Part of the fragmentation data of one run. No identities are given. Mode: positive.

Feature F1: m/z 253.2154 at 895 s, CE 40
strong (>30%): 56.912 106.885 163.008 245.248

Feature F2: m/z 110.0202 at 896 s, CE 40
strong (>30%): 87.004 88.004 97.010
medium (5-30%): 74.998 83.003 96.010 106.015

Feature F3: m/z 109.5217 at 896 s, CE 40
strong (>30%): 87.004
medium (5-30%): 72.937 74.998 84.003 86.007 96.009 98.013
weak (<5%): 69.045 71.940 77.999

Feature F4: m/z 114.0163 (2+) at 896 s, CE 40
strong (>30%): 71.029 80.034 83.061 90.001 91.001 99.006 100.005
medium (5-30%): 56.050 71.416 73.076 74.060 81.347 88.241 101.508 119.957 121.957 121.966 123.965 137.967

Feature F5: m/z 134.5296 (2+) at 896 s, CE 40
strong (>30%): 90.001 91.001 99.006 100.006 101.509
medium (5-30%): 99.507 102.509 108.012 109.011 110.514 111.513 119.957 120.965 121.957 122.965 137.967 139.967
weak (<5%): 61.928 80.995 90.503 98.508 102.010 113.017 121.966 142.973

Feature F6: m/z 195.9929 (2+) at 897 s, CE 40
strong (>30%): 51.940 68.943 102.949 125.964 143.975 149.961 155.975
medium (5-30%): 67.935 72.938 83.930 84.938 92.077 95.049 101.941 113.963 118.943 119.951 120.959 126.972 131.950 131.974 141.959 144.982 151.798 153.959 167.973 172.977 178.990

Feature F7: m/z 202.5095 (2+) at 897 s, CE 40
strong (>30%): 57.522 68.333 74.210 94.130 155.840 304.386

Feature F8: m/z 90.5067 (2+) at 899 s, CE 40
strong (>30%): 69.333 133.213 173.900

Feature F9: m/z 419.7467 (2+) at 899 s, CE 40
strong (>30%): 86.096 184.074 478.328
medium (5-30%): 67.054 71.073 95.085 98.984 125.000 131.000 140.984 143.000 155.000 157.016 163.016 167.000 169.015 174.990 189.005 479.331
weak (<5%): 71.086 75.331 153.993 181.015 185.011 203.021 223.026 257.578 359.168

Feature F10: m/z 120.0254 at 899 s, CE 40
strong (>30%): 60.045
medium (5-30%): 51.914 59.902

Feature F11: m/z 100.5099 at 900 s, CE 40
strong (>30%): 60.045
medium (5-30%): 59.061

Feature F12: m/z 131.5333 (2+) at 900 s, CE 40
strong (>30%): 88.004 97.010
medium (5-30%): 89.002 98.007 99.512 100.510 106.015 108.517 115.964 116.972 133.974
weak (<5%): 78.999 87.004 88.506 97.512 107.012 109.515 111.020 117.959 118.968 135.970 138.979

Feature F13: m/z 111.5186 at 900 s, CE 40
strong (>30%): 88.004 89.002 97.009 98.007
medium (5-30%): 57.024 106.015

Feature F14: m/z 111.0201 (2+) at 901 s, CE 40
strong (>30%): 88.004 97.010 115.964
medium (5-30%): 87.004 89.002 96.482 97.511 98.007 100.903 113.964 116.972 133.975
weak (<5%): 77.709 176.475

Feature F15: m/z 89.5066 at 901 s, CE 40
strong (>30%): 56.618 68.047 72.045

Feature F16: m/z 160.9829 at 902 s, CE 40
strong (>30%): 66.046 94.903 94.926 120.055 148.848

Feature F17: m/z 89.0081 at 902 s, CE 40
strong (>30%): 70.065
medium (5-30%): 60.045 66.988 72.044

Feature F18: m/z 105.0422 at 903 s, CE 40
strong (>30%): 64.016 105.045
medium (5-30%): 58.065 60.081 96.044

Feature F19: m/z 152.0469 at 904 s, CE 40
strong (>30%): 88.004 97.010
medium (5-30%): 78.999 89.002 98.007 106.015 111.020 115.964 116.972 117.959 133.974 138.980
weak (<5%): 57.935 100.014 107.012 112.018 118.967 135.970

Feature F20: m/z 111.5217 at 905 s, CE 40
strong (>30%): 88.004 97.010 98.008
medium (5-30%): 89.002 106.015 107.012 109.050
weak (<5%): 63.038

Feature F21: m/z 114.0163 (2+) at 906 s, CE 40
strong (>30%): 71.029 83.060 90.001 91.001 99.006 100.006
medium (5-30%): 54.034 74.060 80.034 101.189 101.509 108.012 109.011 111.514 117.568 119.957 121.957 121.966 122.878 123.964 137.967 157.755 209.696

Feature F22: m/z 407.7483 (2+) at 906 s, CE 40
strong (>30%): 86.096 184.073 189.004
medium (5-30%): 57.070 58.917 64.089 86.355 111.056 112.490 125.000 133.523 155.604 202.094 224.023 249.483 264.270 480.572 484.746 543.178 668.692 805.424

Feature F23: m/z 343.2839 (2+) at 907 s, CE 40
strong (>30%): 86.096 184.073 264.268
medium (5-30%): 57.070 71.073 82.065 104.836 117.123 125.000 128.542 209.170 333.473 349.019

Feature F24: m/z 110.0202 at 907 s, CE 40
strong (>30%): 87.004 88.004 97.010
medium (5-30%): 51.955 54.017 74.997 97.035 106.015

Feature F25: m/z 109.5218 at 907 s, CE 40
strong (>30%): 87.004
medium (5-30%): 69.045 71.940 72.937 74.998 84.003 86.006 96.009 98.013
weak (<5%): 68.050 90.948 95.012

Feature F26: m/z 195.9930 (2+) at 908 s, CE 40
strong (>30%): 68.943 85.945 95.049 102.948 125.964 143.975 149.961 155.974
medium (5-30%): 51.265 51.940 58.674 67.716 67.935 86.193 96.938 103.956 113.964 118.943 119.950 126.971 142.966 144.983 153.959 167.070 167.973 178.990 200.489 358.535

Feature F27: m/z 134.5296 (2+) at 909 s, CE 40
strong (>30%): 90.001 99.006 100.006
medium (5-30%): 91.001 99.508 101.509 102.508 108.011 109.011 110.514 111.514 113.017 119.957 120.965 121.957 137.968 139.967
weak (<5%): 94.040 102.010 114.017 122.964 142.973

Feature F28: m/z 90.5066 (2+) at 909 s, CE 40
strong (>30%): 51.643 57.677 123.943 176.556

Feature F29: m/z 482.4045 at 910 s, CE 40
strong (>30%): 57.070 86.876 89.059 134.016 165.957 283.173 395.950

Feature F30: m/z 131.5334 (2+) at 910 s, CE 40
strong (>30%): 88.004 97.010
medium (5-30%): 89.002 98.007 99.512 100.510 106.015 108.517 115.964 116.972 117.959 133.974
weak (<5%): 57.935 78.999 87.004 88.506 97.511 107.012 109.515 111.020 118.967 135.970 138.980

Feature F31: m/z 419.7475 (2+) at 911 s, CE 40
strong (>30%): 86.096 124.999 184.073 478.327
medium (5-30%): 67.054 71.073 81.070 95.085 98.984 131.000 140.984 143.000 149.023 155.000 157.016 163.016 167.000 169.016 174.990 189.006 229.036 479.330
weak (<5%): 95.049 153.993 191.001 201.005 398.674 580.820

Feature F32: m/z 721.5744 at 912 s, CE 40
strong (>30%): 86.096 184.073 397.276 721.576
medium (5-30%): 125.000 131.967 165.993

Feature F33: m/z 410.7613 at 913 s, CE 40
strong (>30%): 56.965 86.096 190.120 343.191 384.350

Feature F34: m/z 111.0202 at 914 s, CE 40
strong (>30%): 88.004 97.010 98.007
medium (5-30%): 89.002 106.015

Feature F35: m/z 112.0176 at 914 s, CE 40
strong (>30%): 88.004 97.009 98.007
medium (5-30%): 89.002 99.006

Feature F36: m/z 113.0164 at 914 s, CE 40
strong (>30%): 89.002 98.007
medium (5-30%): 83.061 90.001 99.006

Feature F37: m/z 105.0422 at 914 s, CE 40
strong (>30%): 64.016 105.045
medium (5-30%): 58.065 60.081 96.045

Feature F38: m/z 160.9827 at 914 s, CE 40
strong (>30%): 78.931 119.060 120.056 131.876

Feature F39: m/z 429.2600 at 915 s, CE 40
strong (>30%): 429.261
medium (5-30%): 86.096
weak (<5%): 57.070 64.093 71.073 155.094 165.091 169.120 234.904 317.134

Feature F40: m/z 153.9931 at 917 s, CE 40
strong (>30%): 90.001 91.001 99.006 100.006
medium (5-30%): 62.013 72.937 90.948 108.011 110.071 113.017 119.957 120.965 121.957 131.975 137.967 150.929

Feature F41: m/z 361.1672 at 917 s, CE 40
strong (>30%): 151.067 288.005 303.783 311.058

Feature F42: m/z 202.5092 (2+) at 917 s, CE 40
strong (>30%): 50.938 54.482 54.485 58.359 59.488 60.722 63.931 65.465 68.297 76.925 107.494 133.974 163.045 183.942 305.290 307.148 326.256

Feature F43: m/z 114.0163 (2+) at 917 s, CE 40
strong (>30%): 71.029 83.061 90.001 91.001 92.083 99.006 100.006
medium (5-30%): 54.034 66.204 73.076 74.060 80.034 84.739 106.581 119.957 121.966 123.964

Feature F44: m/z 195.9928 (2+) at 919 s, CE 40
strong (>30%): 68.943 102.948 125.964 143.975 149.961 155.974 178.990
medium (5-30%): 51.940 67.935 85.946 95.049 96.938 103.948 103.955 116.196 131.951 137.737 140.103 146.260 153.960 167.069 167.972 194.056 245.273 276.432 285.800 310.585 321.120

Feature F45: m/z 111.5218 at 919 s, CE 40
strong (>30%): 88.004 89.002 97.009 98.007
medium (5-30%): 101.018 106.015 107.013

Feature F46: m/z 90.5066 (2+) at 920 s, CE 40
strong (>30%): 57.783 73.953 81.497 98.768 116.972 157.155 176.133

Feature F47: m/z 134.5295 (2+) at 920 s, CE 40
strong (>30%): 90.001 91.001 99.006 100.006
medium (5-30%): 90.502 99.508 101.508 102.508 108.011 109.011 110.514 111.514 113.016 119.957 120.965 121.957 137.967 139.967
weak (<5%): 61.928 80.995 94.040 98.508 102.010 122.964 142.973

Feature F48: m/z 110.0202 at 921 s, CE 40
strong (>30%): 87.004 88.004 96.009 97.010
medium (5-30%): 69.045 71.940 74.998 77.999 84.003 103.859 106.015

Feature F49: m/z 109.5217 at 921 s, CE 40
strong (>30%): 87.004
medium (5-30%): 69.045 71.940 72.937 74.998 77.998 84.003 96.009 98.013

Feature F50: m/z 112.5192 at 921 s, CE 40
strong (>30%): 89.002 98.007
medium (5-30%): 50.931 59.058 90.000 99.006 100.881 107.012
weak (<5%): 50.942

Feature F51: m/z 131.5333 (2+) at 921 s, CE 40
strong (>30%): 88.004 97.010
medium (5-30%): 89.002 98.007 99.512 106.015 108.517 115.964 116.972 133.974
weak (<5%): 57.935 76.496 78.999 88.506 97.511 100.510 107.012 109.515 111.020 117.959 135.970 138.980

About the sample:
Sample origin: Canis lupus familiaris
Instrument: Thermo Q Exactive Orbitrap
Material: serum
Sample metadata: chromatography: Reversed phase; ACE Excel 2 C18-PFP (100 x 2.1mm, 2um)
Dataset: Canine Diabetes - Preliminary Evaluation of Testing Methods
